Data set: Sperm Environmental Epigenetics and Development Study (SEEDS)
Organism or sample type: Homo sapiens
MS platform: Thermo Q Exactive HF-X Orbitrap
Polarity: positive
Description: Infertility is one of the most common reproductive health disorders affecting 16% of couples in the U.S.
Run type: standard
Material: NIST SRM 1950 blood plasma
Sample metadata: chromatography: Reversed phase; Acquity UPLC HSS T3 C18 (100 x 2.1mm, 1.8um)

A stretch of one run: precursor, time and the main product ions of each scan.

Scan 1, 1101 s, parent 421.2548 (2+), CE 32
strong (>30%): 86.096 163.016 184.074 338.167 478.328 504.344
medium (5-30%): 125.000 170.996 171.995 185.011 189.006 337.168 339.168 340.181 364.181 479.333 502.330 505.347

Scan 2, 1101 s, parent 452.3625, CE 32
strong (>30%): 452.363
weak (<5%): 113.099 186.066 202.872 275.941

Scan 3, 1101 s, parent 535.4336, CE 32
strong (>30%): 535.438
weak (<5%): 50.066 57.115 59.489 68.653 349.488

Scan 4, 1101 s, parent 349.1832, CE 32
strong (>30%): 349.183
medium (5-30%): 200.880 216.873 218.890 302.946 320.961
weak (<5%): 199.872 228.878 272.982

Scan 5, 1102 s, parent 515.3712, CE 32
strong (>30%): 467.350 485.356 515.375
medium (5-30%): 302.764 302.830 314.113 469.358

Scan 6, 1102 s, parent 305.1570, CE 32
strong (>30%): 202.873 218.868 220.884 305.158
medium (5-30%): 51.940 67.935 84.938 201.866 203.880 216.890 219.874 221.885 234.900 242.905 290.963
weak (<5%): 102.949 217.860 230.865

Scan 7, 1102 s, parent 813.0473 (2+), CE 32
strong (>30%): 184.074 478.329 528.345
medium (5-30%): 125.000 163.016 363.985 469.271 479.333 496.234 497.234 502.330 504.345 529.349 601.520 602.523 841.499 1096.748 1097.745

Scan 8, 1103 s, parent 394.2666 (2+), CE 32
strong (>30%): 184.074 384.758
medium (5-30%): 86.096 214.608 256.002 293.152 294.154 300.162 327.221 349.910 350.402 385.260 385.760 386.793 401.780

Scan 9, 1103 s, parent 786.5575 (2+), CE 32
strong (>30%): 184.074
medium (5-30%): 125.000 185.076
weak (<5%): 186.078

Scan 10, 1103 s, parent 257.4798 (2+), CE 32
strong (>30%): 125.028 180.962 194.977 196.956 202.886 210.972 218.883 224.988
medium (5-30%): 67.935 140.068 200.894 203.886 214.967 217.882 219.878 227.455 228.981 243.000

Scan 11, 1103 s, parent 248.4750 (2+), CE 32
strong (>30%): 146.974 159.066 188.023 220.444 227.452 227.952 234.030 236.458
medium (5-30%): 96.938 147.991 189.006 202.034 220.043 229.450 234.458 236.956 289.917 302.812

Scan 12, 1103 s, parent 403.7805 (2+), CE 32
strong (>30%): 329.233 478.333
medium (5-30%): 60.653 86.096 103.551 124.818 163.016 184.074 185.078 295.151 330.233 344.196 347.238 349.904 360.902 408.220 479.324 504.337

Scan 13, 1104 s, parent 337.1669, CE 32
strong (>30%): 174.990 185.012 189.006 202.874 218.866 220.884 225.042 290.964 308.978 337.168
medium (5-30%): 67.935 170.996 201.864 203.021 219.874 239.061 242.904 335.154

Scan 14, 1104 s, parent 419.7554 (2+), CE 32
strong (>30%): 86.097 361.182 478.329
medium (5-30%): 95.085 125.000 163.016 181.027 184.073 311.166 329.170 335.166 359.168 360.185 362.186 479.332 504.346 528.347
weak (<5%): 309.149

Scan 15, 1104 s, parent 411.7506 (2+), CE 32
strong (>30%): 184.074
medium (5-30%): 86.096 104.107 125.000 185.077 259.001 294.153 295.155 345.213 386.260 386.763 462.334
weak (<5%): 67.054 240.100 362.165 385.250 395.267 463.339

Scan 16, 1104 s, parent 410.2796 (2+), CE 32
strong (>30%): 184.073 385.262 385.760
medium (5-30%): 86.096 125.000 256.001 259.001 293.151 293.653 294.159 300.160 359.165 384.760 394.265 394.766 401.774 462.337
weak (<5%): 104.107

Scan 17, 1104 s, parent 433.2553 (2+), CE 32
strong (>30%): 86.096 184.074 478.328 506.361
medium (5-30%): 125.000 131.000 155.962 163.016 181.026 185.010 189.006 360.151 385.758 386.257 388.180 419.256 479.334 507.360

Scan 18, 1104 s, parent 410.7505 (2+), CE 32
strong (>30%): 184.073 385.761
medium (5-30%): 86.096 259.002 293.151 294.156 359.166 384.753 385.261 386.262 394.765 462.334
weak (<5%): 104.107 125.000 185.077 264.266 293.654 524.285

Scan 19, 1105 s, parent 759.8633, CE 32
strong (>30%): 184.073
medium (5-30%): 86.096 125.000 185.077
weak (<5%): 60.081 87.101 104.107 146.982

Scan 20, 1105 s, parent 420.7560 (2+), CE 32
strong (>30%): 86.097 184.074 478.330
medium (5-30%): 125.000 163.016 170.996 174.989 185.013 189.006 211.028 338.164 361.182 362.184 364.183 479.332 504.342 506.361 528.343

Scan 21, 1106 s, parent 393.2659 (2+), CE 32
strong (>30%): 184.073 256.004 384.261 384.762
medium (5-30%): 81.070 86.096 95.084 98.295 104.106 231.257 266.977 349.407 360.452 361.180 377.291 383.756 490.245 551.689

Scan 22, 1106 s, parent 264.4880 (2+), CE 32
strong (>30%): 227.452 227.952 234.459 236.457
medium (5-30%): 96.938 128.964 146.975 218.446 220.445 220.944 226.956 229.448 234.960 236.956 241.859 243.465 243.965 289.918

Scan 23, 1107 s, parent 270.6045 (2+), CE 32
strong (>30%): 95.085 109.101 135.116 155.962 161.132 175.147 200.897 214.909 216.887 218.889 228.941 229.941 256.004 279.967 321.002
medium (5-30%): 147.117 240.009 306.985

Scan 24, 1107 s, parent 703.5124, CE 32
strong (>30%): 184.074 703.512
weak (<5%): 67.054 79.054 81.070 86.096 93.070 95.085 104.107 120.966 121.101 125.000 175.860 279.270 423.271 447.269 463.223 605.490

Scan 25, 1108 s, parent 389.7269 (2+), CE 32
strong (>30%): 292.299 358.169 359.167 495.160
medium (5-30%): 67.054 69.070 79.054 81.070 91.054 95.085 119.085 195.946 266.286 269.605 341.157 439.129 494.158 496.161

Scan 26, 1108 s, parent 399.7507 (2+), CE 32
strong (>30%): 86.096 184.074 338.165 462.334
medium (5-30%): 69.070 83.085 95.086 104.107 125.000 170.995 185.011 190.005 239.058 279.269 335.169 336.169 337.170 463.338

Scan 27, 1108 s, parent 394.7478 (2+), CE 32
strong (>30%): 86.097 184.074 329.178 414.268 478.327
medium (5-30%): 57.070 71.086 95.086 163.016 307.139 309.150 311.169 328.184 366.300 419.265 479.328 480.285 494.232

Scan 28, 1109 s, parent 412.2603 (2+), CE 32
strong (>30%): 86.097 184.074 478.329
medium (5-30%): 71.086 95.085 104.107 125.000 163.016 173.010 240.100 314.168 331.181 332.175 345.206 350.188 419.251 462.333 479.335

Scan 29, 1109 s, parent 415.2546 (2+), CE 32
strong (>30%): 86.097 338.166 492.345
medium (5-30%): 81.070 95.086 125.000 163.016 184.073 189.005 190.003 226.041 240.055 337.167 339.165 383.164 433.273 493.347 502.334

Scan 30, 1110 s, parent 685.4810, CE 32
strong (>30%): 685.474
weak (<5%): 67.054 79.054 81.070 91.054 93.070 95.086 105.069 107.085 184.075 325.213 327.230 381.241 383.255

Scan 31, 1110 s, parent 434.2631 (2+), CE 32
strong (>30%): 86.097 184.074 504.345
medium (5-30%): 125.000 155.962 163.016 170.995 174.990 185.011 189.006 190.002 214.040 340.182 363.184 364.181 445.278 505.349 528.347

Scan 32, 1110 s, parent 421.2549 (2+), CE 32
strong (>30%): 86.096 184.073 478.329 506.361
medium (5-30%): 125.000 155.963 163.015 189.006 190.004 203.022 225.045 336.151 338.165 363.179 364.183 419.254 479.332 504.348

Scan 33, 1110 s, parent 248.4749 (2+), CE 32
strong (>30%): 146.975 159.064 188.022 189.006 220.442 227.451 227.952 233.154 234.030 236.456
medium (5-30%): 96.938 115.075 147.990 205.002 217.008 229.448 236.958 289.918

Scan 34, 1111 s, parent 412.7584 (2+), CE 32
strong (>30%): 86.096 184.074 464.350
medium (5-30%): 71.086 85.102 104.107 125.000 140.985 155.961 157.017 185.011 189.010 301.140 359.172 360.166 361.166 362.166 465.354

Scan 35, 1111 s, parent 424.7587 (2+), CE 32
strong (>30%): 86.096 184.074 488.351
medium (5-30%): 81.070 104.107 125.000 345.210 362.168 365.195 462.335 489.354
weak (<5%): 67.054 95.084 140.984 185.076 359.161 360.166 504.340

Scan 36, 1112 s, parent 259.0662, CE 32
strong (>30%): 185.030 215.040 245.051
medium (5-30%): 51.940 67.935 147.117 167.018 183.016 197.030 201.025 201.866 203.881 213.029 218.869 219.877 220.884 227.048 231.037

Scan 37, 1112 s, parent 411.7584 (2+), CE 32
strong (>30%): 86.096 359.167 464.350
medium (5-30%): 71.086 85.101 104.107 125.000 156.518 184.073 262.615 268.643 312.028 327.215 357.157 358.169 360.172 465.353 542.234

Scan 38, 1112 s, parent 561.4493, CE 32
strong (>30%): 86.096 231.981 505.791

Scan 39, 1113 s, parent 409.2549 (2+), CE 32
strong (>30%): 86.096 340.181 478.330
medium (5-30%): 125.000 163.016 184.074 189.006 190.003 338.170 339.184 341.183 419.256 479.332 504.345
weak (<5%): 155.962 171.994 185.012 332.177

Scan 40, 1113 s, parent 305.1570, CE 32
strong (>30%): 202.873 218.868 220.884 305.158
medium (5-30%): 51.940 67.935 84.938 201.866 203.881 216.890 219.875 221.884 234.899 242.904 290.963
weak (<5%): 102.948 217.855 232.883

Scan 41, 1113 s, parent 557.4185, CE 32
strong (>30%): 232.107 501.355 557.418
medium (5-30%): 217.084 471.341 500.350
weak (<5%): 61.931 302.778 526.393

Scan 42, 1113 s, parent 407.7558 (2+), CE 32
strong (>30%): 86.097 184.074 337.183 398.768 478.330
medium (5-30%): 125.000 163.015 259.001 329.177 335.167 336.185 338.184 355.193 398.269 399.269 419.254 479.332 504.348

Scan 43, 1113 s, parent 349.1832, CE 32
strong (>30%): 349.184
medium (5-30%): 200.880 218.891 272.982 302.948 320.961
weak (<5%): 51.940 139.016 155.178 198.862 199.870 214.894 216.874 232.907 303.965

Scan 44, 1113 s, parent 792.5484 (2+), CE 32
strong (>30%): 184.073
medium (5-30%): 125.000 733.504
weak (<5%): 146.982 184.102 185.077 464.350 478.330 504.344 609.513

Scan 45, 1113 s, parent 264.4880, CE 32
strong (>30%): 96.938 128.964 146.975 220.943 227.951 234.961 236.957
medium (5-30%): 72.937 74.938 114.948 203.883 209.879 218.867 219.875 226.955 229.949 241.861 243.963

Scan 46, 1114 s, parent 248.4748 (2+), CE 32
strong (>30%): 159.067 188.022 227.451 236.456
medium (5-30%): 96.938 99.044 99.081 146.974 147.990 220.043 220.444 220.943 227.953 229.448 233.153 234.029 236.955 289.916

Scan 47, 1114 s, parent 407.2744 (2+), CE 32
strong (>30%): 86.097 184.074 337.182 478.329
medium (5-30%): 125.000 163.016 323.246 329.178 333.159 335.168 336.185 355.193 397.770 398.273 398.767 419.255 479.331 504.345

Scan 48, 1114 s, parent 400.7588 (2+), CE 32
strong (>30%): 86.096 184.074 338.168 464.349
medium (5-30%): 57.070 71.086 85.101 125.000 189.007 311.295 321.210 322.216 337.170 339.220 340.224 465.350 478.332 479.333

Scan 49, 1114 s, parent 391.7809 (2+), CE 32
strong (>30%): 86.096 149.024 282.940 300.946 323.243 341.252 376.922 478.330
medium (5-30%): 57.070 67.054 71.086 95.086 104.107 144.995 266.982 479.333 488.301 504.349

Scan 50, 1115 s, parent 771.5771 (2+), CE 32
strong (>30%): 184.073
medium (5-30%): 120.966 125.000 146.982 164.008 185.077 478.328 504.345 599.499 631.507 723.494 729.484 760.586 782.566 783.565
weak (<5%): 186.078 577.521 771.573

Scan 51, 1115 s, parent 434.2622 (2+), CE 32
strong (>30%): 86.096 184.074 478.330
medium (5-30%): 102.091 125.000 140.984 155.963 163.017 174.992 189.007 190.006 239.060 364.180 390.199 419.254 479.341 504.342 554.360

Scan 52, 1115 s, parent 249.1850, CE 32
strong (>30%): 249.185
medium (5-30%): 96.938 146.974 227.952 233.152
weak (<5%): 147.991 163.185 189.006 235.021

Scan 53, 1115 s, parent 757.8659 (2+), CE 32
strong (>30%): 184.073
weak (<5%): 125.000 184.102 185.076

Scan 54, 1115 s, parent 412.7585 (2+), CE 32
strong (>30%): 86.097 184.074 464.354 488.353
medium (5-30%): 100.113 104.108 125.001 185.011 189.008 199.028 203.022 301.136 302.766 337.172 338.170 339.185 478.328 489.357

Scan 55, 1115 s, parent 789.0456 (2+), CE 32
strong (>30%): 478.329 504.345
medium (5-30%): 125.000 163.016 184.074 363.985 445.270 479.332 496.233 497.234 505.348 522.249 560.263 577.519 578.520 817.500 1072.749 1073.749

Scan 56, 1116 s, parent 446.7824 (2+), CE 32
strong (>30%): 86.096 478.329 504.343
medium (5-30%): 125.000 163.015 170.997 174.993 184.074 189.005 199.026 302.793 322.956 339.182 340.179 389.224 419.254 479.331 506.359

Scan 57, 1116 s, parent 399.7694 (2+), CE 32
strong (>30%): 86.097 321.210 335.167 339.222 464.347 478.329
medium (5-30%): 125.000 163.016 184.074 311.295 313.205 322.214 336.171 340.226 353.239 419.256 479.334 504.337

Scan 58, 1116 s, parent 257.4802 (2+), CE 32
strong (>30%): 125.026 180.961 194.979 196.955 202.884 210.972 218.882 224.989
medium (5-30%): 67.935 140.068 166.946 182.942 197.958 214.967 217.884 227.451 242.997 302.799

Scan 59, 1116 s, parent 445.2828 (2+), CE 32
strong (>30%): 86.097 125.000 163.017 478.325 506.354
medium (5-30%): 100.725 100.740 109.319 132.509 134.469 136.223 184.073 298.669 337.181 339.183 383.163 479.334 504.343

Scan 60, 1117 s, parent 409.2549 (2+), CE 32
strong (>30%): 86.096 340.181 478.329
medium (5-30%): 125.000 155.960 163.016 171.992 184.074 185.011 186.009 190.004 338.174 339.179 341.184 358.191 419.253 479.331 504.342

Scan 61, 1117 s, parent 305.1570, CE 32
strong (>30%): 202.873 218.868 220.884 305.158
medium (5-30%): 51.940 67.935 84.938 201.866 203.880 216.890 219.875 221.885 230.866 234.899 242.905 290.963
weak (<5%): 217.858 232.885

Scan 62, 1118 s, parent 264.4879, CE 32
strong (>30%): 96.938 146.974 227.952 234.960 236.957
medium (5-30%): 57.935 74.937 114.948 128.964 201.865 203.884 209.879 210.881 218.869 220.944 226.955 229.951 241.860

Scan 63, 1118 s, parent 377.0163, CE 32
strong (>30%): 349.408
medium (5-30%): 202.873 260.934 278.940 296.954 298.950 314.965 316.959 317.383 321.379 328.400 337.415 340.405 346.920 348.411 348.912 356.417 358.414

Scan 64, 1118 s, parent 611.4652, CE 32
strong (>30%): 611.465
weak (<5%): 57.070 67.937 71.085 81.070 81.926 83.086

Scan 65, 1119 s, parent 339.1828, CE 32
strong (>30%): 185.012 189.006 202.873 218.869 220.884 304.941 310.930 322.952
medium (5-30%): 131.000 170.995 174.990 199.028 203.021 203.878 219.873 230.867 292.916 328.945

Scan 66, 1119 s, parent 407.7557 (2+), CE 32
strong (>30%): 86.097 337.183 478.330
medium (5-30%): 125.000 163.015 184.074 323.240 329.178 335.166 336.183 338.184 355.193 369.209 398.769 419.255 479.332 504.346
weak (<5%): 309.149

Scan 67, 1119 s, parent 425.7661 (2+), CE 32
strong (>30%): 86.096 184.073 490.365
medium (5-30%): 69.070 83.086 104.107 125.000 359.165 360.167 362.166 464.343 491.371
weak (<5%): 97.101 140.985 157.017 185.010 283.150 361.167

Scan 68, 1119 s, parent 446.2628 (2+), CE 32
strong (>30%): 86.096 184.073 506.361
medium (5-30%): 125.000 140.984 155.962 163.016 189.006 386.166 507.364
weak (<5%): 71.073 71.086 169.978 181.026 190.005 191.001 508.359 550.336

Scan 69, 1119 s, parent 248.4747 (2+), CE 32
strong (>30%): 146.974 147.992 159.067 188.023 220.444 227.451 227.955 234.030 236.457 289.921
medium (5-30%): 96.938 99.045 115.077 189.006 217.010 229.450 233.156 235.018

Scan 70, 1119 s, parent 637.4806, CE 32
strong (>30%): 637.480
weak (<5%): 69.924 302.805 605.319

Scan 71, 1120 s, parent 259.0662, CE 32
strong (>30%): 185.029 215.040 245.051
medium (5-30%): 67.935 167.021 183.016 197.030 201.024 201.866 203.881 213.028 218.869 219.877 227.049 231.037
weak (<5%): 170.119 212.972 220.884

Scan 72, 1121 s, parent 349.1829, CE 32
strong (>30%): 349.183
medium (5-30%): 200.879 216.875 218.890 302.946 320.959
weak (<5%): 139.014 214.897 272.982 284.936

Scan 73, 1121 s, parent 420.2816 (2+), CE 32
strong (>30%): 184.074
medium (5-30%): 86.096 125.000 236.237 256.004 259.002 262.252 337.184 410.779 411.276 411.776 420.276 504.343
weak (<5%): 264.269 302.795 335.169 336.187 478.329

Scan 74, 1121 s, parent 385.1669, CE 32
strong (>30%): 100.112 140.985 143.001 170.995 174.991 177.021 181.069 189.005 211.029 215.022 262.879 266.978 365.405 365.905
medium (5-30%): 157.016 163.059 209.010 229.048
